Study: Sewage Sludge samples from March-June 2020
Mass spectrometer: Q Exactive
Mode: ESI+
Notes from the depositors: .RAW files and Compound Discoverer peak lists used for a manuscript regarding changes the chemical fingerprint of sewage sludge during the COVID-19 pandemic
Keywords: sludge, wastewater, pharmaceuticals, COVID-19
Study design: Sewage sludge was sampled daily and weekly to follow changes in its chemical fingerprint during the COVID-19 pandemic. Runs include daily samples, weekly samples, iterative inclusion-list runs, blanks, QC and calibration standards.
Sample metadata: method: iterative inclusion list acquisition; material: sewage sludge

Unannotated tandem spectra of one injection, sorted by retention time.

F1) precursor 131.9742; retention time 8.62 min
Ion m/z, RA %
62.9299, 7.6
72.9377, 6.3
86.0969, 100.0
90.9038, 45.8
108.9141, 11.6
108.9586, 7.2
113.9638, 6.1
121.9662, 10.8
122.0194, 9.4
126.9245, 11.0

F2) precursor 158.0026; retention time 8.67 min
Ion m/z, RA %
97.0080, 25.1
106.9922, 12.1
125.0025, 100.0

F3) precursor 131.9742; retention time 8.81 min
Ion m/z, RA %
62.9299, 9.4
72.9382, 5.0
86.0971, 100.0
90.9037, 39.9
90.9480, 5.5
92.0089, 7.0
108.9142, 8.2
121.9664, 9.1
122.0195, 8.7
126.9243, 12.6

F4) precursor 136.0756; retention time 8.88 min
Ion m/z, RA %
91.0547, 100.0
136.0756, 35.2

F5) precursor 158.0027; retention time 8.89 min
Ion m/z, RA %
97.0080, 37.4
106.9923, 18.2
125.0026, 100.0

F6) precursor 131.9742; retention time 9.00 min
Ion m/z, RA %
86.0970, 100.0
90.9038, 51.5
90.9478, 9.5
97.0095, 9.2
99.0039, 7.6
108.9137, 7.3
108.9514, 5.6
121.9660, 7.8
122.0193, 10.1
126.9245, 8.7

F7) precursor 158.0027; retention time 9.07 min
Ion m/z, RA %
97.0081, 36.7
106.9922, 13.4
125.0025, 100.0

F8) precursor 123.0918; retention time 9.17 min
Ion m/z, RA %
72.9379, 4.8
90.9482, 6.1
95.0496, 100.0
108.9585, 4.9
123.0917, 10.7

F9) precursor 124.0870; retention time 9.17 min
Ion m/z, RA %
55.9353, 10.2
83.0611, 4.7
90.9483, 5.1
95.0498, 17.0
96.0529, 100.0
124.0870, 76.4

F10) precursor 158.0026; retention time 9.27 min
Ion m/z, RA %
97.0080, 32.0
106.9922, 11.9
125.0025, 100.0

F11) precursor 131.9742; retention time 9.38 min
Ion m/z, RA %
62.9298, 9.2
86.0970, 100.0
90.9038, 46.3
90.9482, 6.5
97.0100, 10.3
99.0039, 5.6
108.9145, 7.0
121.9663, 12.5
122.0194, 13.8
126.9243, 9.4

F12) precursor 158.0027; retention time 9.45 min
Ion m/z, RA %
97.0081, 30.9
106.9922, 16.0
125.0026, 100.0

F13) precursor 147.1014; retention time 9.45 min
Ion m/z, RA %
59.0500, 100.0
84.0812, 10.9
123.9646, 32.9
130.0861, 8.6

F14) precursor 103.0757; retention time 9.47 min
Ion m/z, RA %
59.0500, 100.0
60.0453, 12.6
67.9217, 5.8
103.0761, 23.8

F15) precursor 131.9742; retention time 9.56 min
Ion m/z, RA %
62.9298, 12.3
86.0970, 100.0
90.9037, 51.1
90.9482, 5.2
99.0038, 5.5
108.9139, 7.2
108.9585, 7.1
121.9663, 19.8
122.0193, 15.3
126.9241, 10.7

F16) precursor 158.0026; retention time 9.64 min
Ion m/z, RA %
97.0080, 33.4
106.9923, 16.2
125.0025, 100.0

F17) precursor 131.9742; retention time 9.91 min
Ion m/z, RA %
62.9298, 12.5
72.9379, 5.6
86.0970, 100.0
90.9038, 41.3
90.9482, 5.3
108.9140, 8.1
121.9664, 16.0
122.0195, 14.7
126.9243, 10.4

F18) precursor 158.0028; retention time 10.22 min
Ion m/z, RA %
97.0081, 36.3
106.9923, 13.1
125.0026, 100.0

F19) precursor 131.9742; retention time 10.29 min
Ion m/z, RA %
62.9299, 14.2
72.9378, 6.0
86.0971, 100.0
90.9038, 57.9
90.9482, 7.4
108.9143, 9.1
113.9636, 7.6
121.9664, 11.9
122.0196, 12.9
126.9243, 16.1

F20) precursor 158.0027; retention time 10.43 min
Ion m/z, RA %
84.0896, 9.9
97.0080, 33.1
106.9922, 14.7
125.0026, 100.0

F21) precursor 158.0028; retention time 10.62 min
Ion m/z, RA %
97.0079, 25.2
106.9924, 13.2
125.0026, 100.0

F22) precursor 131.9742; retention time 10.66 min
Ion m/z, RA %
62.9298, 15.4
69.0707, 8.4
72.9379, 9.2
86.0970, 100.0
90.9038, 60.3
99.0036, 9.2
108.9143, 6.6
121.9665, 15.8
122.0193, 11.4
126.9242, 12.6

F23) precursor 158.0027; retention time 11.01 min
Ion m/z, RA %
97.0080, 35.8
106.9923, 19.4
125.0025, 100.0

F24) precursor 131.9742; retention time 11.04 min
Ion m/z, RA %
62.9299, 13.8
72.0817, 8.9
86.0971, 100.0
90.9037, 53.0
99.0037, 7.3
108.9140, 10.3
113.9644, 8.6
121.9665, 20.8
122.0189, 12.2
126.9246, 15.6

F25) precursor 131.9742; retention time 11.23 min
Ion m/z, RA %
62.9298, 21.0
86.0970, 100.0
90.9036, 76.1
92.0140, 6.2
108.9141, 7.6
113.9641, 6.6
121.9663, 18.2
122.0197, 13.1
126.9245, 14.7
131.9748, 7.2

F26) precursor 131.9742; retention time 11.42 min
Ion m/z, RA %
62.9299, 13.3
72.9377, 6.9
86.0971, 100.0
90.9036, 42.3
97.0100, 5.7
108.9144, 10.5
121.9662, 11.1
122.0196, 11.1
125.9625, 6.0
126.9243, 15.6

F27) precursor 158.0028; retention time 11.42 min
Ion m/z, RA %
97.0080, 30.8
106.9922, 15.7
125.0025, 100.0

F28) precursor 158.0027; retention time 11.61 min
Ion m/z, RA %
97.0080, 32.1
106.9923, 14.7
125.0025, 100.0

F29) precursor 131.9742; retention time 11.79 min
Ion m/z, RA %
62.9298, 13.0
72.0815, 8.8
72.9379, 12.1
86.0969, 100.0
90.9037, 73.6
90.9482, 11.8
108.9143, 13.0
121.9662, 19.6
122.0196, 11.9
126.9243, 19.2

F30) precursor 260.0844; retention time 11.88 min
Ion m/z, RA %
87.0748, 15.2
90.8693, 6.1
178.1150, 10.6
179.1225, 100.0
213.0835, 96.4
214.0923, 15.1
216.0828, 16.4
233.9028, 6.8
260.0845, 16.5

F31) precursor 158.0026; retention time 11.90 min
Ion m/z, RA %
97.0080, 35.6
106.9921, 18.2
125.0024, 100.0

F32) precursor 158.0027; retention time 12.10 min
Ion m/z, RA %
97.0080, 33.4
106.9922, 16.4
125.0025, 100.0

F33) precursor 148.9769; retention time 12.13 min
Ion m/z, RA %
65.0392, 12.9
121.0284, 100.0
121.0398, 15.0
121.9659, 18.7
148.9758, 15.2

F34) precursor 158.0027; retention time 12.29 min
Ion m/z, RA %
87.0924, 5.7
97.0080, 29.1
106.9922, 13.5
125.0025, 100.0

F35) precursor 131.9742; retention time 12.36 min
Ion m/z, RA %
62.9298, 12.6
72.9379, 8.7
86.0969, 100.0
90.9037, 55.0
92.0133, 9.5
99.0039, 13.6
108.9140, 13.9
121.9662, 21.4
122.0194, 17.2
126.9245, 10.7

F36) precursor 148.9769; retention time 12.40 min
Ion m/z, RA %
51.8967, 16.9
65.0394, 23.2
75.0621, 19.9
102.1256, 19.8
115.9705, 19.9
121.0286, 100.0
121.0379, 18.8

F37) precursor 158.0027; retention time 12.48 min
Ion m/z, RA %
97.0081, 28.3
106.9924, 17.6
125.0026, 100.0

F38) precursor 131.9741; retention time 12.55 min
Ion m/z, RA %
62.9298, 23.0
86.0970, 100.0
90.9036, 51.0
92.0128, 6.3
99.0035, 9.5
108.9143, 12.1
108.9585, 8.1
121.9661, 19.9
122.0192, 14.9
126.9245, 16.3

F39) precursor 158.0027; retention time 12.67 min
Ion m/z, RA %
97.0079, 35.6
106.9923, 15.6
125.0026, 100.0

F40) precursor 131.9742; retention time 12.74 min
Ion m/z, RA %
51.0720, 5.7
57.0321, 5.4
62.9298, 25.3
86.0970, 100.0
90.9037, 77.1
99.0036, 9.9
108.9139, 11.2
121.9664, 38.2
122.0191, 27.9
126.9242, 17.7

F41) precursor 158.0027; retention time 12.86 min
Ion m/z, RA %
97.0080, 33.8
106.9922, 18.1
125.0025, 100.0

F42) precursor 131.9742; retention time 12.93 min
Ion m/z, RA %
62.9299, 42.5
86.0970, 100.0
88.0048, 23.1
90.9038, 68.3
90.9482, 12.3
97.0100, 44.9
99.0037, 14.6
121.9663, 37.0
122.0197, 16.2
126.9240, 15.2

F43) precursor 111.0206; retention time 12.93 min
Ion m/z, RA %
55.0550, 7.9
78.9949, 38.6
88.0048, 44.2
97.0100, 100.0
106.0152, 16.7
111.0207, 56.3

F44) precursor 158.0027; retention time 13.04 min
Ion m/z, RA %
97.0080, 36.3
106.9923, 14.0
125.0025, 100.0

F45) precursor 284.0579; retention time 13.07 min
Ion m/z, RA %
187.0053, 12.1
205.0150, 5.6
243.0319, 8.7
261.0415, 100.0
279.0522, 13.1

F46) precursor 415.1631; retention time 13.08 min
Ion m/z, RA %
88.0549, 6.3
89.0603, 12.4
92.0099, 6.5
108.1388, 5.6
189.0427, 5.5
227.0600, 17.3
245.0692, 100.0
263.0793, 92.9
362.0333, 6.8
415.1634, 47.0

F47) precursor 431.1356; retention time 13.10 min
Ion m/z, RA %
67.9824, 6.5
92.0090, 6.4
92.0140, 7.8
243.0315, 13.4
261.0410, 100.0
279.0529, 12.6
302.7599, 6.8
385.0225, 6.7
413.1205, 14.3
431.1354, 27.5

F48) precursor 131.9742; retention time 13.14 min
Ion m/z, RA %
62.9298, 9.9
72.9382, 6.8
86.0970, 100.0
90.9037, 51.1
97.0084, 6.4
108.9584, 6.3
121.9664, 16.4
122.0193, 16.2
126.9243, 16.8
131.9740, 7.8

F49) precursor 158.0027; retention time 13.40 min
Ion m/z, RA %
97.0081, 31.5
106.9923, 17.1
125.0026, 100.0

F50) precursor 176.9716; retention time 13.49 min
Ion m/z, RA %
130.0651, 12.0
131.0685, 100.0

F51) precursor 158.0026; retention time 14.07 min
Ion m/z, RA %
97.0080, 29.3
106.9923, 10.7
125.0025, 100.0

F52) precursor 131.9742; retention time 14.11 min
Ion m/z, RA %
62.9298, 20.6
86.0971, 100.0
90.9037, 67.6
92.0121, 14.0
99.0037, 8.2
100.0249, 9.4
108.9141, 13.8
121.9662, 25.3
122.0191, 32.7
126.9242, 19.4

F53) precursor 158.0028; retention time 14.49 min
Ion m/z, RA %
97.0079, 37.7
106.9922, 13.6
125.0026, 100.0

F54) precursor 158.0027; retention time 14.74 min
Ion m/z, RA %
97.0080, 29.8
106.9924, 12.9
125.0026, 100.0

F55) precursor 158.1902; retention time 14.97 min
Ion m/z, RA %
55.9352, 5.2
57.0707, 3.1
97.0080, 22.1
106.9922, 9.2
125.0026, 62.8
143.0132, 3.5
146.9614, 2.9
158.1902, 100.0

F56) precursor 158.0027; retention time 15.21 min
Ion m/z, RA %
57.0706, 5.2
71.0863, 4.6
97.0079, 32.5
106.9922, 14.8
125.0026, 100.0

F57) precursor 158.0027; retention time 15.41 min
Ion m/z, RA %
97.0080, 28.4
106.9923, 17.5
125.0025, 100.0

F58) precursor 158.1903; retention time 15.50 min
Ion m/z, RA %
97.0081, 34.5
106.9922, 17.4
125.0025, 100.0
143.0137, 5.2
146.9608, 4.8
153.9559, 4.9
158.1900, 31.1

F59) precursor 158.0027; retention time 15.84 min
Ion m/z, RA %
97.0080, 29.6
106.9926, 12.0
125.0026, 100.0

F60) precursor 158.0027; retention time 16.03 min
Ion m/z, RA %
97.0080, 29.3
106.9923, 8.9
125.0025, 100.0

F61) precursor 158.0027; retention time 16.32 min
Ion m/z, RA %
92.0117, 8.0
97.0081, 30.8
106.9923, 14.8
125.0026, 100.0

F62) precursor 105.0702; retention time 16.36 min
Ion m/z, RA %
79.0549, 16.8
80.9039, 1.3
95.0496, 9.2
103.0547, 13.1
105.0702, 100.0

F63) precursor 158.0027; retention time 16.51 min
Ion m/z, RA %
97.0080, 40.3
106.9923, 18.0
125.0025, 100.0

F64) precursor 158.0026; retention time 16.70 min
Ion m/z, RA %
97.0080, 35.8
106.9921, 16.8
125.0025, 100.0

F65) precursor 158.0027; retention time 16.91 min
Ion m/z, RA %
97.0080, 29.1
106.9918, 11.2
125.0025, 100.0

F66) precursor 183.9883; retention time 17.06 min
Ion m/z, RA %
52.6704, 6.1
55.3217, 5.5
69.7176, 5.8
69.7215, 5.9
75.6832, 6.8
75.7026, 12.4
80.6933, 6.2
143.5010, 7.3
165.9776, 100.0
183.9881, 41.8

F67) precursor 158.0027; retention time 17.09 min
Ion m/z, RA %
97.0082, 30.0
106.9921, 15.6
125.0026, 100.0

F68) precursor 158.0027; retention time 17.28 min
Ion m/z, RA %
97.0080, 40.2
106.9920, 15.1
125.0025, 100.0

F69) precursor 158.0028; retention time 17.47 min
Ion m/z, RA %
97.0080, 32.7
106.9922, 17.1
125.0025, 100.0

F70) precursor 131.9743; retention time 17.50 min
Ion m/z, RA %
62.9299, 16.9
86.0970, 100.0
90.9038, 72.5
99.0036, 19.4
100.0250, 7.6
108.9141, 13.8
121.9662, 26.2
122.0195, 29.5
126.9240, 19.3
131.9736, 9.1

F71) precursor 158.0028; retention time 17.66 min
Ion m/z, RA %
97.0079, 34.4
106.9923, 13.1
125.0026, 100.0

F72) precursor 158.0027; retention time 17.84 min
Ion m/z, RA %
97.0079, 39.2
106.9923, 18.4
125.0025, 100.0

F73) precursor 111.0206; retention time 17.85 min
Ion m/z, RA %
78.9950, 30.3
78.9989, 6.4
88.0047, 52.7
97.0099, 100.0
106.0042, 13.9
106.0150, 18.2
111.0209, 60.0

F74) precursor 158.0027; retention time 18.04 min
Ion m/z, RA %
97.0079, 31.6
106.9923, 10.7
125.0025, 100.0

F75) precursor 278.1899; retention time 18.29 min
Ion m/z, RA %
92.0108, 0.6
186.1278, 0.8
200.1438, 0.6
201.1515, 1.1
234.1271, 10.2
248.1434, 0.7
249.1507, 14.2
278.1899, 100.0

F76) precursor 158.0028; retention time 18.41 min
Ion m/z, RA %
97.0080, 35.2
106.9922, 11.0
125.0025, 100.0

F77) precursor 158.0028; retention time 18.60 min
Ion m/z, RA %
97.0080, 29.7
106.9923, 15.2
125.0025, 100.0

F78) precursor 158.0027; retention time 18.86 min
Ion m/z, RA %
97.0080, 32.6
106.9924, 15.5
125.0025, 100.0

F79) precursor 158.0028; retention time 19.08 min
Ion m/z, RA %
97.0080, 31.1
106.9921, 14.5
125.0026, 100.0
158.0024, 4.4

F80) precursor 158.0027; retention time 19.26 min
Ion m/z, RA %
57.0708, 6.1
92.0128, 6.3
97.0080, 44.2
106.9920, 17.1
125.0026, 100.0

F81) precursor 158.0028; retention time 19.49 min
Ion m/z, RA %
97.0081, 26.4
106.9924, 13.6
125.0026, 100.0

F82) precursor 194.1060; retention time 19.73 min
Ion m/z, RA %
58.0659, 14.5
68.9216, 11.7
135.0441, 100.0
137.0025, 10.5
149.0598, 35.3
163.9910, 11.9
165.8787, 10.3
167.9687, 17.3
170.9724, 14.1
188.9238, 34.2

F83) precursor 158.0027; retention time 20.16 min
Ion m/z, RA %
97.0079, 32.3
106.9922, 13.7
125.0024, 100.0

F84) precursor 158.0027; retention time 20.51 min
Ion m/z, RA %
97.0079, 37.5
106.9923, 14.1
125.0025, 100.0

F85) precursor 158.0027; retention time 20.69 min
Ion m/z, RA %
97.0080, 35.1
106.9924, 18.8
125.0025, 100.0

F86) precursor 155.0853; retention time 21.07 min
Ion m/z, RA %
81.0706, 7.7
95.0498, 8.7
95.0862, 6.0
108.9585, 6.1
109.1014, 9.1
113.9640, 13.0
118.9429, 6.4
131.9739, 13.1
153.0697, 12.2
155.0852, 100.0

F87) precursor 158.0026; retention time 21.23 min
Ion m/z, RA %
97.0079, 33.1
106.9921, 11.7
125.0025, 100.0

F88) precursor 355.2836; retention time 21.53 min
Ion m/z, RA %
179.0336, 100.0
197.0441, 45.8
235.0961, 7.4
299.0906, 22.4

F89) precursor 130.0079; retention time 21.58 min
Ion m/z, RA %
57.0707, 5.0
60.0564, 9.2
83.9874, 4.6
84.0451, 13.0
87.0044, 15.8
96.0095, 4.9
97.0080, 100.0
120.0237, 21.4

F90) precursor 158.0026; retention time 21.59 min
Ion m/z, RA %
97.0080, 32.1
106.9920, 15.0
125.0024, 100.0

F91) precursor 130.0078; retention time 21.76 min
Ion m/z, RA %
56.0502, 5.0
60.0564, 7.8
84.0449, 18.8
87.0045, 63.6
88.9533, 8.3
88.9804, 5.5
96.0097, 46.0
97.0079, 100.0
113.9638, 12.5
120.0235, 30.1

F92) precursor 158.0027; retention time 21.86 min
Ion m/z, RA %
97.0079, 29.9
106.9921, 13.4
125.0025, 100.0

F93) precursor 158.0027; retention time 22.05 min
Ion m/z, RA %
97.0080, 30.7
106.9922, 17.0
125.0025, 100.0

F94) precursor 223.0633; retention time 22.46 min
Ion m/z, RA %
89.8847, 65.0
90.1099, 55.2
204.8090, 65.5
209.8757, 62.5
223.0628, 100.0

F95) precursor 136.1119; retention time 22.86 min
Ion m/z, RA %
91.0548, 11.0
136.1119, 100.0

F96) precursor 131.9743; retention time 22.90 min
Ion m/z, RA %
62.9297, 51.2
86.0968, 96.7
90.9037, 100.0
99.0037, 26.2
100.0248, 25.2
108.9141, 35.5
117.0573, 36.8
121.9659, 60.0
122.0192, 65.3
126.9246, 39.7

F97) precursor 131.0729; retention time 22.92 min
Ion m/z, RA %
51.0057, 2.5
71.9299, 5.9
97.0096, 6.8
107.9508, 6.0
115.9944, 2.8
125.9611, 20.8
131.0728, 100.0

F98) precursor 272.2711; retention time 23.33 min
Ion m/z, RA %
240.2315, 8.6
241.2350, 100.0
255.2506, 13.0

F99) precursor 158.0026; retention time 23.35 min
Ion m/z, RA %
57.0708, 21.2
97.0080, 32.0
102.0917, 78.2
106.9922, 9.6
125.0024, 100.0

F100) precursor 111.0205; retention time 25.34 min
Ion m/z, RA %
51.9410, 4.4
65.8909, 4.4
69.0706, 7.4
78.9950, 30.1
87.0045, 5.1
88.0048, 30.9
88.0096, 5.6
97.0099, 100.0
106.0151, 17.1
111.0206, 30.1
